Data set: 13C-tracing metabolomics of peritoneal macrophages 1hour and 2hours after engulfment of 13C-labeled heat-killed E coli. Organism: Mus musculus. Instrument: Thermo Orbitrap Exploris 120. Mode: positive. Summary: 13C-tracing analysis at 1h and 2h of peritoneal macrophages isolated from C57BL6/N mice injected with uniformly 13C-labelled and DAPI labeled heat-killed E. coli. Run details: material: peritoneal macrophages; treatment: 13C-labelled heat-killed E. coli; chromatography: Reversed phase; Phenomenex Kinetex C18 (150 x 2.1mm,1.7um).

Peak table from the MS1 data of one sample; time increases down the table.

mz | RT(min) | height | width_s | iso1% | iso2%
119.086 | 2.15 | 7.2e4 | 4 | - | -
839.636 | 2.15 | 5.2e4 | 15 | - | -
772.542 | 2.16 | 5.8e5 | 2 | 39 | -
546.488 | 2.16 | 3.2e5 | 12 | 38 | -
733.471 | 2.16 | 1.8e5 | 2 | 48 | -
250.119 | 2.16 | 1.2e5 | 2 | - | -
395.288 | 2.16 | 1.1e5 | 2 | 59 | -
812.521 | 2.16 | 5.6e4 | 12 | - | -
728.516 | 2.16 | 7.4e5 | 2 | 41 | 10
212.201 | 2.16 | 2.4e5 | 2 | - | -
283.175 | 2.16 | 9.1e4 | 3 | - | -
327.201 | 2.16 | 8.1e4 | 3 | - | -
684.490 | 2.16 | 1.1e6 | 2 | 36 | 9
804.553 | 2.16 | 4.2e5 | 15 | - | -
524.275 | 2.16 | 1.8e5 | 2 | 28 | -
690.507 | 2.16 | 6.8e4 | 12 | - | -
183.138 | 2.16 | 5.2e4 | 3 | - | -
746.607 | 2.17 | 6.5e5 | 31 | - | -
645.419 | 2.17 | 3.8e5 | 2 | 33 | -
760.576 | 2.17 | 3.5e5 | 23 | - | -
689.445 | 2.17 | 2.8e5 | 2 | 33 | -
84.286 | 2.17 | 1.5e5 | 21 | - | -
344.316 | 2.17 | 1.3e5 | 3 | - | -
448.340 | 2.17 | 1.1e5 | 2 | - | -
80.618 | 2.17 | 9.6e4 | 24 | - | -
794.602 | 2.17 | 7.9e4 | 22 | - | -
834.655 | 2.17 | 6.3e4 | 19 | - | -
71.163 | 2.17 | 5.9e4 | 1 | - | -
87.177 | 2.17 | 5.6e4 | 22 | - | -
719.629 | 2.17 | 5.2e4 | 8 | - | -
601.393 | 2.17 | 4.3e5 | 2 | 32 | -
110.522 | 2.17 | 2.3e5 | 1 | - | -
478.293 | 2.17 | 1.5e5 | 4 | 33 | -
184.073 | 2.17 | 1.3e5 | 18 | - | -
767.578 | 2.17 | 1.1e5 | 16 | - | -
835.605 | 2.17 | 8.8e4 | 12 | - | -
191.143 | 2.17 | 8.5e4 | 1 | - | -
335.306 | 2.17 | 8.0e4 | 16 | - | -
66.271 | 2.17 | 6.8e4 | 2 | - | -
637.469 | 2.18 | 3.2e5 | 5 | 90 | -
